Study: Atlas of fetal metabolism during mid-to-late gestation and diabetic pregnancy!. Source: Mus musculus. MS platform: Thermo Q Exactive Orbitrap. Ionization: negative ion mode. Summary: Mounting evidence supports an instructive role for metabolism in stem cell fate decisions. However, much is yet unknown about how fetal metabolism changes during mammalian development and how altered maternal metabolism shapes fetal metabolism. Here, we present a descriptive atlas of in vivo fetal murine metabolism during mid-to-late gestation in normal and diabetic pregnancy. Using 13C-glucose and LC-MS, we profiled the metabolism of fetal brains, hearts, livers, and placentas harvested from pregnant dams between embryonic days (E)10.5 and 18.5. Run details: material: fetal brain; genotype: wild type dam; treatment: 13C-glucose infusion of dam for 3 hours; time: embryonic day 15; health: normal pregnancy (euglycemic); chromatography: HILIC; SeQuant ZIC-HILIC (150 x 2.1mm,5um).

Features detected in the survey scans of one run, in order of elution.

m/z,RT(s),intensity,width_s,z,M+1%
425.052,439,2.1e5,15,-,-
130.055,439,2.0e5,12,-,-
556.121,439,2.0e5,12,-,-
145.106,439,1.8e5,21,-,-
113.023,439,1.7e5,32,-,-
432.126,439,1.5e5,15,-,-
353.094,439,1.3e5,18,-,-
550.066,439,1.2e5,15,-,-
131.033,439,1.1e5,36,-,-
767.241,439,9.9e4,12,-,-
321.104,439,9.0e4,18,-,-
349.064,439,8.9e4,21,-,-
89.036,439,8.2e4,24,-,-
681.135,439,7.2e4,12,-,-
94.969,439,3.2e4,18,-,-
276.130,442,2.4e5,18,-,-
562.176,442,2.2e5,12,-,-
392.199,442,2.2e5,12,-,-
152.043,442,1.9e5,24,-,-
145.054,442,1.6e5,12,-,-
310.124,442,1.3e5,15,-,-
238.019,442,1.3e5,32,-,-
322.088,442,1.2e5,15,-,-
351.129,442,1.2e5,18,-,-
892.256,442,1.2e5,15,-,-
304.077,442,1.2e5,18,-,-
366.066,442,1.2e5,24,-,-
341.149,442,1.1e5,21,-,-
382.061,442,1.1e5,27,-,-
402.162,442,9.5e4,15,-,-
838.131,442,8.1e4,18,-,-
407.199,442,8.1e4,18,-,-
85.999,442,6.5e4,15,-,-
238.107,442,4.4e4,66,-,-
95.023,442,4.1e4,21,-,-
125.016,445,2.5e5,21,-,-
228.080,445,2.5e5,21,-,-
146.058,445,2.4e5,21,-,-
522.085,445,2.1e5,18,-,-
175.011,445,1.8e5,21,-,-
130.056,445,1.8e5,18,-,-
337.088,445,1.2e5,35,-,-
322.020,445,1.0e5,21,-,-
319.077,445,1.0e5,21,-,-
83.012,445,9.2e4,33,-,-
150.077,445,9.1e4,15,-,-
125.034,445,9.1e4,21,-,-
130.013,445,7.4e4,57,-,-
292.057,445,7.2e4,27,-,-
193.034,445,6.1e4,24,-,-
302.098,445,5.1e4,50,-,-
73.567,445,4.8e4,24,-,-
173.991,445,4.5e4,26,-,-
145.066,448,2.0e5,15,-,-
145.039,448,1.9e5,15,-,-
121.039,448,1.8e5,27,-,-
88.029,448,1.5e5,27,-,-
365.134,448,1.5e5,27,-,-
130.065,448,1.5e5,27,-,-
128.053,448,1.4e5,24,-,-
88.017,448,1.3e5,30,-,-
73.568,448,1.2e5,21,-,-
278.033,448,1.0e5,44,-,-
201.020,448,9.7e4,27,-,-
129.056,448,9.2e4,18,-,-
298.112,448,7.2e4,18,-,-
808.168,448,6.8e4,15,-,-
413.155,448,6.4e4,30,-,-
175.041,451,1.9e5,21,-,-
145.054,451,1.8e5,15,-,-
145.015,451,1.2e5,21,-,-
321.129,451,1.2e5,21,-,-
167.042,451,1.1e5,21,-,-
145.049,451,1.1e5,35,-,-
88.062,451,9.3e4,21,-,-
321.045,451,4.3e4,15,-,-
471.103,453,2.2e5,20,-,-
378.071,453,1.7e5,32,-,-
220.072,453,1.4e5,20,-,-
253.001,453,1.2e5,38,-,-
182.991,453,1.2e5,53,-,-
145.097,453,6.7e4,15,-,-
174.076,453,4.5e4,12,-,-
382.549,456,1.8e5,17,-,-
219.069,456,1.2e5,20,-,-
221.076,456,1.1e5,26,-,-
766.104,456,1.1e5,14,-,-
183.028,456,1.0e5,63,-,-
254.697,456,8.3e4,14,-,-
394.097,456,7.3e4,17,-,-
196.027,456,6.6e4,23,-,-
305.928,456,6.6e4,20,-,-
265.019,456,5.1e4,23,-,-
222.079,456,4.5e4,12,-,-
384.049,456,4.3e4,20,-,-
482.106,459,2.4e5,17,-,-
306.135,459,2.0e5,33,-,-
104.061,459,1.7e5,14,-,-
328.057,459,1.5e5,20,-,-
76.968,459,1.2e5,738,-,-
